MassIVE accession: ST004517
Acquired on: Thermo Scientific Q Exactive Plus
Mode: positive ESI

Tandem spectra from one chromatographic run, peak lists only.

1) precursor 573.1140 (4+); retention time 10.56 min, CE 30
strong (>30%): 221.1385 199.1253 177.1120
medium (5-30%): 568.8585 564.8536 564.6021 564.3539 295.6910 285.5154 273.6776 265.1645 251.6646 243.1515 229.6521

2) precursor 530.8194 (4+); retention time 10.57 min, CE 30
strong (>30%): 237.0758 221.1387 199.1254 177.1123
medium (5-30%): 283.1751 265.1655 243.1514 193.0498 190.1200 175.0964 168.1067 155.0995 149.0233 146.0936

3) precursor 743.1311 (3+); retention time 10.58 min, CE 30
strong (>30%): 743.1331 738.1234 737.7913 737.4566 221.1387 177.1121
medium (5-30%): 952.0864 738.4651 273.6777 251.6647 229.6522 207.6386 199.1251 155.0991

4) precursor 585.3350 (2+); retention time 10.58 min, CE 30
strong (>30%): 237.0758 193.0495 133.0859 89.0598
medium (5-30%): 916.5704 576.8228 281.1025 238.0793 221.1385 194.0530 177.1122 149.0234 110.0363 87.0442

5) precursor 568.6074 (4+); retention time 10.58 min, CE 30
strong (>30%): 237.0760 221.1385 199.1254 193.0496 177.1122
medium (5-30%): 300.1912 283.1754 273.6779 270.8401 265.1642 251.6649 243.1517 229.6521 207.6383

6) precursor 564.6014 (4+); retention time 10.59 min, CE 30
strong (>30%): 243.1519 221.1387 199.1254 177.1123
medium (5-30%): 285.5156 281.1022 270.8396 265.1647 251.6645 237.0761 229.6522 221.6403 193.0497 155.0992

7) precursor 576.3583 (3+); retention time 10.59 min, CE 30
strong (>30%): 237.0760 193.0497 177.1122 133.0859
medium (5-30%): 916.5684 576.3588 561.3526 243.1515 229.6518 221.1385 199.1252 155.0992 149.0236 124.0807

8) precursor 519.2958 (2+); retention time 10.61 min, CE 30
strong (>30%): 133.0858 110.0362 89.0597
medium (5-30%): 510.7836 502.2687 369.1544 325.1281 281.1018 237.0756 193.0495 177.1122 110.5379 88.0231 87.0441

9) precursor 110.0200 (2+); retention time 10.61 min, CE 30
strong (>30%): 97.4256 67.8071
medium (5-30%): 185.6260 162.3943 158.0238 140.3495 139.3804 131.9037 128.8595 121.3096 117.2261 67.8031 66.9833 50.8487

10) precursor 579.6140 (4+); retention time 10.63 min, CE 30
strong (>30%): 243.1516 221.1384 199.1252 177.1120
medium (5-30%): 300.1910 285.5157 283.1748 273.6778 270.8404 265.1646 251.6646 229.6518 221.6403 207.6390

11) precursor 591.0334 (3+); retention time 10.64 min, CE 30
strong (>30%): 177.1121 133.0858
medium (5-30%): 591.0346 585.3590 273.6779 251.6646 243.1516 237.0758 229.6519 221.1384 199.1251 193.0495 155.0990 124.0806

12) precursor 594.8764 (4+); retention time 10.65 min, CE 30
strong (>30%): 590.8714 470.2650 221.1385 199.1253 177.1121
medium (5-30%): 591.1220 590.6210 586.6149 345.1808 273.6782 265.1645 251.6648 243.1516 229.6520

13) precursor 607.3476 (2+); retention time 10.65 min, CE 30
strong (>30%): 237.0758 193.0495 133.0859 89.0598
medium (5-30%): 960.5947 607.3498 598.8354 281.1021 238.0793 194.0529 177.1120 149.0235 110.0363 87.0441

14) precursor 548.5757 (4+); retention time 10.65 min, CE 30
strong (>30%): 237.0759 221.1385 199.1253 193.0497 177.1123
medium (5-30%): 464.7429 295.0816 281.1024 265.1640 243.1519 190.1202 175.0967 168.1071 155.0992

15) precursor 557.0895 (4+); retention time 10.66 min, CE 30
strong (>30%): 221.1386 199.1254 177.1122
medium (5-30%): 283.1745 273.6778 265.1651 251.6653 243.1520 235.1182 229.6518 191.0918 175.0963 168.1069 155.0987

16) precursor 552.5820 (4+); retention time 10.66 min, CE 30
strong (>30%): 237.0759 221.1385 199.1253 177.1121
medium (5-30%): 283.1750 265.1645 251.6640 243.1520 235.1172 206.1148 193.0495 175.0966 168.1070 155.0990

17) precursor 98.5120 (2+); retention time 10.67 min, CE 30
strong (>30%): 87.0042 81.0701 79.0546 67.8162 67.8121
medium (5-30%): 131.9745 122.9109 113.9635 90.9478 72.9376 71.0496 70.0655 57.9354 55.0550

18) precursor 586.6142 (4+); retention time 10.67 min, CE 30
strong (>30%): 221.1385 199.1252 177.1121
medium (5-30%): 283.1746 281.1022 270.8409 265.1646 251.6646 243.1516 237.0758 229.6518 207.6390 193.0493 168.1070

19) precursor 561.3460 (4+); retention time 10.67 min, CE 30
strong (>30%): 237.0758 221.1383 193.0496 177.1121
medium (5-30%): 886.5276 281.1015 265.1646 251.6657 243.1514 229.6527 199.1250 175.0960 168.1067 155.0993

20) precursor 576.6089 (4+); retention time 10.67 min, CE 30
strong (>30%): 237.0759 221.1385 199.1252 177.1120
medium (5-30%): 572.3529 283.1745 281.1020 265.1652 251.6651 243.1514 229.6518 193.0496 175.0966 168.1067

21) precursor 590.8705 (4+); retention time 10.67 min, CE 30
strong (>30%): 237.0758 221.1385 199.1251 193.0495 177.1120
medium (5-30%): 285.5157 283.1748 273.6780 265.1645 251.6646 243.1515 238.0790 229.6519 207.6385

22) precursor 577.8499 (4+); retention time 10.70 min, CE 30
strong (>30%): 221.1386 199.1252 177.1122
medium (5-30%): 327.2018 283.1751 265.1644 243.1516 237.0760 199.6273 193.0495 190.1201 175.0967 168.1069 164.1042

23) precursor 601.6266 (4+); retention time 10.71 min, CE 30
strong (>30%): 243.1516 221.1386 199.1253 177.1121
medium (5-30%): 300.1911 295.6914 285.5155 273.6778 270.8398 265.1646 251.6649 229.6518 221.6401 207.6387

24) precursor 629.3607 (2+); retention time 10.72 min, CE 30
strong (>30%): 237.0759 193.0496 133.0859 89.0598
medium (5-30%): 1004.6221 629.3627 621.3497 620.8488 281.1022 238.0794 177.1122 149.0235 110.0363 87.0442

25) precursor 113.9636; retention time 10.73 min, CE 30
strong (>30%): 88.2537 83.5268 83.4220 56.5025 51.3684

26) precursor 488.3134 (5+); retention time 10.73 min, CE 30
strong (>30%): 221.1383 199.1252 177.1122
medium (5-30%): 317.7049 300.1913 295.6920 283.1757 273.6777 270.8399 265.1657 251.6647 243.1502 229.6520 168.1071

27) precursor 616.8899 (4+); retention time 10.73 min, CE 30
strong (>30%): 612.8855 612.6349 221.1387 199.1253 177.1122
medium (5-30%): 616.8915 613.1358 608.8799 608.6281 273.6781 265.1648 251.6646 243.1517 229.6521

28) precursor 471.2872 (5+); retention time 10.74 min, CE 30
strong (>30%): 221.1386 177.1123
medium (5-30%): 503.3084 371.2290 327.2029 283.1753 265.1646 243.1519 199.1254 190.1201 175.6123 175.0967 168.1066 164.1049

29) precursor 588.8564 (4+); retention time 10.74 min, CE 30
strong (>30%): 221.1387 199.1254 177.1122
medium (5-30%): 327.2021 283.1758 265.1646 243.1518 237.0756 221.6404 199.6272 190.1201 175.0966 168.1070 164.1047

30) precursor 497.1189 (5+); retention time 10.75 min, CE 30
strong (>30%): 221.1387 199.1254 177.1122
medium (5-30%): 300.1913 295.6914 285.5155 283.1760 273.6781 265.1643 251.6647 243.1516 229.6522 221.6404 207.6388

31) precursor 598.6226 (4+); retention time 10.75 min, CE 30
strong (>30%): 594.3672 237.0761 221.1387 199.1252 177.1122
medium (5-30%): 594.6168 594.1158 590.1112 281.1025 251.6651 243.1516 229.6517 193.0497 175.0966

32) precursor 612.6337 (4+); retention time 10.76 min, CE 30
strong (>30%): 237.0760 193.0497 177.1122
medium (5-30%): 281.1022 273.6781 265.1646 251.6651 243.1516 238.0794 229.6521 221.1387 207.6391 199.1254 180.1021

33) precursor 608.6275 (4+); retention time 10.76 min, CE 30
strong (>30%): 303.1705 221.1384 199.1252 180.1018 177.1121
medium (5-30%): 484.2440 283.1749 273.6774 265.1648 251.6648 243.1515 237.0761 229.6519 193.0496

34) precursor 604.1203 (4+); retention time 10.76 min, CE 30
strong (>30%): 221.1385 199.1252 177.1120
medium (5-30%): 327.2014 309.1904 283.1751 265.1645 243.1513 229.6518 221.6403 199.6267 190.1202 175.0963 168.1067

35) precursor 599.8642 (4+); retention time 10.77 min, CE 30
strong (>30%): 221.1385 199.1252 177.1121
medium (5-30%): 283.1755 265.1647 243.1514 237.0759 221.6401 193.0499 190.1203 178.1152 177.6137 175.0964 168.1069

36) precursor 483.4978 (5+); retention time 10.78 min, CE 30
strong (>30%): 221.1387 199.1255 177.1123
medium (5-30%): 415.2541 371.2281 309.1899 283.1747 265.1651 243.1517 221.6402 199.6275 190.1197 177.6143 168.1066

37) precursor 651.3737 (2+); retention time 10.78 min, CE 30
strong (>30%): 237.0759 193.0496 133.0859
medium (5-30%): 1048.6499 651.3762 643.3640 642.8615 325.1286 281.1024 238.0795 194.0528 177.1122 149.0234 110.0363

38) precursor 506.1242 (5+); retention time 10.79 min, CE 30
strong (>30%): 221.1386 199.1254 177.1122
medium (5-30%): 300.1915 295.6915 285.5157 283.1751 273.6777 270.8401 265.1648 251.6648 243.1518 229.6518 207.6392

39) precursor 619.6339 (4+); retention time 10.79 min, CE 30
strong (>30%): 221.1387 199.1254 177.1122
medium (5-30%): 300.1916 283.1750 273.6779 270.8405 265.1649 251.6651 243.1518 237.0759 229.6521 193.0498 175.0966

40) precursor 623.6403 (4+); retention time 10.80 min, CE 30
strong (>30%): 221.1384 199.1251 177.1120
medium (5-30%): 285.5155 283.1748 273.6779 270.8393 265.1646 251.6647 243.1514 229.6519 221.6395 207.6384 175.0966

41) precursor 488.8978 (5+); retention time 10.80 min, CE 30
strong (>30%): 221.1385 199.1252 177.1120
medium (5-30%): 371.2291 327.2018 283.1751 265.1638 243.1519 221.6401 199.6271 190.1199 177.6138 175.0968 168.1066

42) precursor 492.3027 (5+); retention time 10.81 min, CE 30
strong (>30%): 221.1386 199.1253 177.1122
medium (5-30%): 415.2554 371.2274 327.2023 283.1757 265.1645 243.1516 221.6398 190.1194 178.1154 177.6138 175.0967

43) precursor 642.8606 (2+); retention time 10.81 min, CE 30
strong (>30%): 237.0757 193.0494 133.0858 89.0597
medium (5-30%): 1048.6451 281.1017 238.0791 221.1384 177.1119 149.0233 110.0361
weak (<5%): 369.1541 325.1286

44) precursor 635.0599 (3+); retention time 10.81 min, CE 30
strong (>30%): 237.0758 177.1121 133.0858
medium (5-30%): 635.0596 273.6780 251.6645 243.1513 238.0792 229.6517 221.1385 199.1252 193.0494 155.0990 149.0233

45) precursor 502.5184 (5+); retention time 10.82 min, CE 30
strong (>30%): 221.1385 177.1121
medium (5-30%): 317.7036 285.5154 283.1744 273.6781 265.1640 251.6642 243.1519 229.6519 221.6403 199.1255 190.1205 175.0962

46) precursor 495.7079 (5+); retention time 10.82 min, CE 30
strong (>30%): 243.1518 221.1387 199.1253 177.1121
medium (5-30%): 327.2014 283.1752 265.1651 256.1638 229.6519 221.6402 207.6384 199.6267 190.1198 175.0965

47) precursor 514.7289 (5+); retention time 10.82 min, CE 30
strong (>30%): 221.1385 199.1253 177.1121
medium (5-30%): 508.3203 317.7043 285.5154 283.1753 273.6778 270.8396 265.1646 251.6647 243.1517 229.6520 221.6401

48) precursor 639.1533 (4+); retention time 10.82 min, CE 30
strong (>30%): 635.1479 634.8978 221.1385 199.1252 177.1121
medium (5-30%): 639.1547 635.3969 634.6479 630.6418 273.6779 265.1644 251.6645 243.1515 229.6519

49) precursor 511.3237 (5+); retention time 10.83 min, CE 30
strong (>30%): 243.1514 221.1387 199.1252 177.1121
medium (5-30%): 285.5159 283.1751 273.6773 270.8396 265.1647 251.6644 229.6523 221.6401 207.6384 199.6267

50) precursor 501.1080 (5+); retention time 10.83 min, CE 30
strong (>30%): 221.1386 199.1253 177.1121
medium (5-30%): 371.2291 327.2014 283.1755 265.1649 243.1516 229.6514 221.6409 190.1200 178.1158 177.6137 175.0966

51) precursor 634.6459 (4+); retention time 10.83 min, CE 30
strong (>30%): 237.0758 221.1385 193.0495 177.1121
medium (5-30%): 283.1752 281.1020 273.6781 265.1646 251.6646 243.1515 238.0792 229.6518 207.6388 199.1252

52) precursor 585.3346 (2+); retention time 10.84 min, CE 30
strong (>30%): 133.0858 110.0362 89.0597
medium (5-30%): 576.8218 369.1541 325.1285 281.1018 237.0755 193.0494 177.1121 149.0234 103.0388 88.0232 87.0441

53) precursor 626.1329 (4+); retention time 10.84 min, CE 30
strong (>30%): 243.1517 221.1384 199.1252 177.1120
medium (5-30%): 327.2018 283.1750 265.1646 251.6648 243.6526 229.6516 221.6400 199.6272 190.1198 175.0966

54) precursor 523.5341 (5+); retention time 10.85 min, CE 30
strong (>30%): 265.1643 221.1385 199.1252
medium (5-30%): 517.1259 516.9246 516.7245 295.6911 285.5155 273.6780 270.8399 251.6651 243.1515 229.6516 207.6386

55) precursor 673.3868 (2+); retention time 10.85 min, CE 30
strong (>30%): 673.3879 237.0757 193.0494 133.0858
medium (5-30%): 1092.6713 665.3765 664.8741 325.1282 281.1019 238.0791 194.0528 177.1121 149.0234 110.0362

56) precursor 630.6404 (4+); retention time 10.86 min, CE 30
strong (>30%): 221.1384 199.1253 177.1121
medium (5-30%): 627.3847 627.1356 283.1758 273.6783 265.1641 251.6643 243.1510 237.0759 229.6522 193.0496 175.0965

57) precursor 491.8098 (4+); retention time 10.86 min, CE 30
strong (>30%): 431.3345 221.1386 199.1255 177.1121
medium (5-30%): 413.3236 384.2990 287.6750 274.2249 243.6502 243.1523 175.0967 168.1069 155.0989 146.0937

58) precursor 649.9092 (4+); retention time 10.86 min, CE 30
strong (>30%): 646.4033 646.1541 645.9044 645.6548 641.6492 273.6779 251.6648 243.1516 237.0759 229.6517 221.1384 199.1251
medium (5-30%): 649.9108 641.8974

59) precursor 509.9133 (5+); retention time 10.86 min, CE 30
strong (>30%): 221.1385 199.1252 177.1121
medium (5-30%): 327.2013 309.1906 283.1750 265.1648 243.6529 243.1515 229.6521 221.6402 199.6269 190.1195 175.0965

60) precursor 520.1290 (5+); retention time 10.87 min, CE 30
strong (>30%): 243.1514 229.6518 221.1384 199.1253
medium (5-30%): 309.1905 300.1917 295.6916 285.5159 283.1753 273.6772 270.8402 265.1649 251.6645 207.6391
